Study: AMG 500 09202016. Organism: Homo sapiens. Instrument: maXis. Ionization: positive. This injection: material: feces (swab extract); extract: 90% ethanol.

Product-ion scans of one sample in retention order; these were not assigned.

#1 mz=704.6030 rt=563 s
98.9832: 61
99.0393: 61
113.0578: 67
117.0918: 59
121.0971: 61
188.1076: 69
227.1991: 704
228.2048: 102
255.2316: 589
256.2342: 59
283.2594: 602
284.1208: 82
284.2625: 295
299.2555: 158
300.2577: 74
309.2751: 91
311.2940: 70
312.2968: 65
337.3031: 65
350.1605: 89
634.5196: 59
704.6066: 999

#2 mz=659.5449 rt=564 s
83.0829: 23
199.1652: 22
227.2010: 999
227.7439: 21
228.2043: 134
255.2299: 482
256.2331: 101
283.2626: 798
284.2666: 148
311.2949: 37

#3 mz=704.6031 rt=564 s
165.1654: 93
175.1360: 90
191.1851: 79
199.1648: 84
227.2016: 999
228.1639: 104
228.2038: 143
255.2341: 598
282.2902: 87
283.2643: 634
284.2664: 129
285.2596: 90
291.2197: 84
299.2577: 79
313.2836: 95
314.2748: 87
337.1750: 93
339.2383: 95
397.2956: 93
586.2933: 98
689.5440: 81
704.6041: 755

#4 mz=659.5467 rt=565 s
172.1383: 26
177.1199: 28
199.1698: 157
200.1717: 49
227.2004: 999
228.2054: 127
239.0797: 24
241.2015: 23
255.1176: 24
255.2312: 423
256.2385: 71
269.0710: 22
283.2638: 980
284.2661: 153
308.2675: 36
311.2994: 62
328.2818: 23
356.2748: 49
416.3072: 24
439.2002: 31
656.4930: 22
657.3813: 46

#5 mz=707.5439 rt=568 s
103.0546: 49
127.0327: 33
146.0571: 37
187.1300: 50
199.1325: 50
211.1138: 33
223.1024: 46
227.2048: 56
283.2711: 110
286.1426: 40
311.2938: 83
312.2928: 80
356.2656: 31
465.4286: 41
489.0620: 58
703.4814: 31
704.5027: 31
704.6111: 255
705.4994: 98
705.5618: 80
705.5961: 92
707.5424: 999

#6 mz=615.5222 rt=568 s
81.0683: 32
83.0797: 48
93.0712: 31
123.1132: 44
147.1187: 31
195.1243: 28
197.1236: 27
227.2013: 634
228.1922: 28
242.1788: 26
255.2334: 652
256.2386: 72
283.2148: 37
283.2633: 999
283.8221: 27
284.2640: 92
326.2425: 28
357.2706: 29
375.0942: 47
459.3312: 27
501.4294: 34
612.5897: 27

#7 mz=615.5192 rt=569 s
139.1453: 33
189.1631: 26
199.1707: 87
213.1938: 30
217.1528: 26
217.1970: 27
227.2005: 786
228.1986: 115
249.2001: 22
255.2319: 567
256.2351: 46
264.2725: 28
283.2636: 999
284.2664: 89
311.2942: 24
312.3026: 32
501.4484: 25
566.5189: 30
612.5222: 42
612.5753: 26
613.3259: 62
613.3766: 26

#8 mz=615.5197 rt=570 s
87.0477: 73
95.0927: 108
114.1365: 57
199.1719: 125
211.1490: 54
227.1657: 73
227.1996: 880
228.2118: 120
229.2030: 47
255.2329: 429
283.2644: 999
284.2665: 225
286.2709: 73
299.2556: 66
311.2968: 108
327.2994: 69
353.2539: 59
353.3259: 56
594.5474: 56
612.5593: 68
613.3483: 144
613.4277: 130

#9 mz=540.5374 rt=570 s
123.1148: 51
133.0996: 44
215.1098: 46
240.2668: 68
242.2514: 51
256.2633: 157
264.2721: 94
270.2825: 110
282.2787: 222
283.2872: 72
284.2968: 234
285.2912: 50
299.3068: 65
302.3080: 245
504.5095: 65
520.4854: 54
520.5242: 68
521.5078: 51
522.5248: 999
523.5289: 243
524.5345: 49
540.5344: 487

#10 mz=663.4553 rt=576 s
147.1174: 60
233.0367: 41
251.0462: 140
307.1107: 54
327.0791: 270
328.0832: 62
383.1422: 404
384.1418: 32
385.1394: 20
439.2034: 565
440.2086: 105
495.2662: 594
496.2728: 142
551.3297: 326
552.3369: 115
553.3394: 23
607.3148: 21
607.3943: 828
608.3964: 269
609.3942: 38
610.3978: 20
663.4553: 999

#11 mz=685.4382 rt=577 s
89.0593: 58
132.0901: 43
185.1256: 20
218.1472: 42
255.2343: 130
283.2492: 21
312.3014: 29
358.2408: 23
389.9478: 70
496.2638: 34
608.3922: 39
623.6317: 15
637.4697: 28
641.4599: 22
665.4408: 22
667.6182: 35
668.5057: 39
675.9598: 30
679.7543: 20
682.6340: 14
683.5604: 23
685.4401: 999

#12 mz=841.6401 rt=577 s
228.2048: 8
255.2328: 9
256.2352: 8
283.2648: 9
311.2947: 7
837.6849: 16
838.6916: 10
841.6401: 999

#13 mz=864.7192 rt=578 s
227.2018: 108
255.2325: 128
283.2652: 167
285.1505: 23
309.2780: 49
311.2959: 96
431.1814: 55
433.2396: 26
446.2108: 27
447.2174: 60
460.2283: 81
463.2188: 21
473.2351: 23
474.2231: 22
477.2338: 36
492.2627: 34
505.2279: 33
533.2534: 44
593.2802: 28
860.6061: 24
862.6925: 32
864.7138: 999

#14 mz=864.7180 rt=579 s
216.1010: 60
227.2053: 70
255.2283: 362
256.2337: 177
283.2849: 101
309.2766: 355
311.2934: 230
312.2991: 87
419.2144: 59
431.1884: 112
433.2364: 58
445.2060: 75
446.2170: 56
447.2158: 85
459.2146: 92
460.2225: 136
461.2368: 109
505.2220: 63
533.2431: 93
550.2704: 56
862.7018: 170
864.7109: 999

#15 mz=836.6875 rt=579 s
95.0867: 42
109.1000: 28
130.1255: 26
157.1195: 23
227.2008: 999
228.2031: 126
229.2089: 30
255.2320: 376
256.2361: 117
283.2625: 420
284.2654: 113
311.2955: 841
312.2995: 198
557.3698: 25
557.8741: 26
585.3950: 32
613.4307: 22
625.2556: 29
642.4756: 34
756.4775: 29
834.5266: 28
836.6824: 569

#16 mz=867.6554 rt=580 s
227.2012: 46
255.2345: 21
309.2791: 20
311.2947: 19
432.1852: 23
433.2361: 33
434.2469: 20
445.2066: 20
447.2097: 23
459.2155: 29
460.2276: 46
461.2338: 42
505.2198: 55
533.2538: 135
534.2646: 55
592.2714: 74
593.2757: 232
594.2798: 55
863.7172: 30
864.7144: 376
865.7175: 166
867.6549: 999

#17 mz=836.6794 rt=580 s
87.0461: 64
95.0853: 59
125.1276: 74
211.0929: 64
227.2017: 895
228.2060: 443
230.8647: 70
235.1694: 56
255.2307: 340
256.2359: 83
283.2638: 649
284.2642: 86
285.2630: 56
311.2944: 999
312.2534: 58
312.2975: 254
449.4338: 67
611.3061: 59
613.4403: 85
656.8668: 75
659.6014: 107
836.6768: 706

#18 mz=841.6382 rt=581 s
114.1310: 9
115.1119: 10
227.2082: 10
255.2294: 9
256.2314: 6
283.2630: 21
284.2649: 23
285.2669: 6
309.2800: 8
309.3082: 7
310.2727: 6
311.2895: 14
312.2980: 20
707.9617: 7
791.7427: 7
825.9429: 8
833.3915: 7
837.6945: 24
838.5576: 7
838.7111: 17
839.9385: 6
841.6427: 999

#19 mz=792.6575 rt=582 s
111.1152: 48
139.1083: 26
179.0954: 28
205.0481: 27
227.2021: 563
227.2407: 26
228.2013: 88
255.2322: 935
256.2373: 149
283.2635: 999
284.1783: 40
284.2720: 140
311.2965: 902
312.2981: 203
355.3239: 35
541.3710: 82
641.0657: 27
693.2386: 27
695.3232: 30
775.6409: 29
790.5187: 33
792.6591: 818

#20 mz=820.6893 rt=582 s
117.0809: 14
152.1021: 9
209.1114: 18
227.2012: 65
228.2032: 43
255.2303: 78
256.2478: 12
283.1844: 10
283.2647: 123
309.2825: 24
310.2955: 24
311.2954: 81
312.2960: 28
355.3203: 9
540.7166: 15
649.1884: 11
752.6114: 10
816.5746: 9
816.6437: 9
818.5986: 21
818.6826: 27
820.6900: 999

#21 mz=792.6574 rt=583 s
85.0642: 40
95.0849: 39
211.2032: 42
227.1996: 614
228.2027: 152
255.2314: 409
257.2239: 46
265.2080: 51
283.2637: 562
284.2640: 57
311.2397: 45
311.2964: 999
312.2965: 221
316.2599: 40
377.2834: 41
387.3089: 80
541.3869: 47
597.4192: 53
747.4791: 49
757.7101: 45
757.8197: 46
792.6616: 667

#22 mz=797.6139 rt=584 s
101.0766: 6
227.2077: 12
228.2067: 17
255.2337: 12
283.2628: 8
284.2717: 9
311.2944: 11
312.2975: 10
741.2120: 6
792.4442: 5
793.4827: 7
793.6782: 9
794.4906: 6
794.7002: 5
795.5683: 12
797.6146: 999

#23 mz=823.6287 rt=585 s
227.2036: 72
229.2100: 32
283.2755: 16
310.2747: 28
311.2982: 43
335.3042: 43
411.1466: 19
511.3972: 33
702.3882: 34
749.9337: 17
764.6221: 23
811.7315: 11
815.5975: 11
819.6600: 30
820.6340: 61
820.6860: 279
821.5330: 21
821.6945: 156
823.6301: 999

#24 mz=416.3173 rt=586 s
76.0384: 106
95.0850: 288
121.1036: 99
133.1038: 119
135.1166: 152
137.1335: 103
142.0800: 116
146.1097: 162
147.1167: 122
161.1271: 126
175.1441: 116
187.1496: 232
200.1500: 116
202.1690: 112
213.1645: 106
226.1525: 139
267.1736: 99
323.2770: 377
324.2787: 155
341.2863: 122
342.3023: 103
416.3206: 999

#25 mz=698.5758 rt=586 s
117.0685: 77
133.1040: 57
135.1180: 66
145.1012: 70
147.1168: 174
150.1334: 64
154.1227: 60
161.1320: 66
175.1522: 57
177.1303: 66
187.1497: 60
191.1463: 60
221.1310: 62
275.2338: 57
320.2119: 62
323.2688: 192
341.2913: 119
416.3145: 999
417.3160: 342
678.5516: 59
679.5589: 60
695.5542: 79

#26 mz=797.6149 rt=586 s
117.0905: 21
171.1154: 29
227.2001: 18
228.2024: 22
255.2289: 17
284.2747: 28
514.3644: 24
567.2281: 28
594.5862: 9
596.6068: 11
690.4836: 28
754.8041: 22
774.9443: 18
791.8879: 13
793.5014: 13
793.6371: 26
794.4811: 9
794.6525: 22
794.9977: 13
795.4814: 17
795.8322: 12
797.6135: 999

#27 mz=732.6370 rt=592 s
87.0434: 59
227.2050: 93
228.2052: 55
255.1474: 44
255.2436: 113
309.2717: 53
311.3047: 83
313.2723: 77
507.3634: 49
569.3140: 61
586.3823: 93
589.3662: 71
617.3767: 71
643.4438: 71
678.4622: 34
729.4741: 61
730.5493: 36
732.6352: 999

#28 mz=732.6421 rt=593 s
174.1590: 33
175.0975: 34
215.1483: 34
216.0784: 36
227.1958: 75
255.2298: 79
263.2741: 32
283.2612: 95
311.3004: 89
312.2966: 127
339.2751: 31
387.3195: 43
420.0795: 39
489.4920: 36
505.4047: 38
556.4755: 33
670.2845: 33
711.6143: 29
729.4268: 50
729.5816: 31
730.5193: 53
732.6398: 999

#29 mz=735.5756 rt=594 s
131.1024: 13
227.2011: 27
255.2388: 40
256.1906: 23
256.2375: 15
283.2659: 14
284.2744: 20
309.2846: 14
311.2945: 84
357.1884: 15
453.3141: 19
454.3177: 15
689.3845: 18
689.4529: 28
718.8386: 14
732.6393: 268
732.9609: 16
733.3149: 29
733.3981: 19
733.5316: 14
733.6403: 110
735.5795: 999

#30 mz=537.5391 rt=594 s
101.0671: 26
111.1165: 41
145.1040: 23
267.0098: 20
281.2974: 280
282.2805: 999
283.2809: 118
299.3050: 418
300.3123: 122
355.3766: 24
475.7657: 24
535.4717: 22
535.5121: 40
537.5338: 449
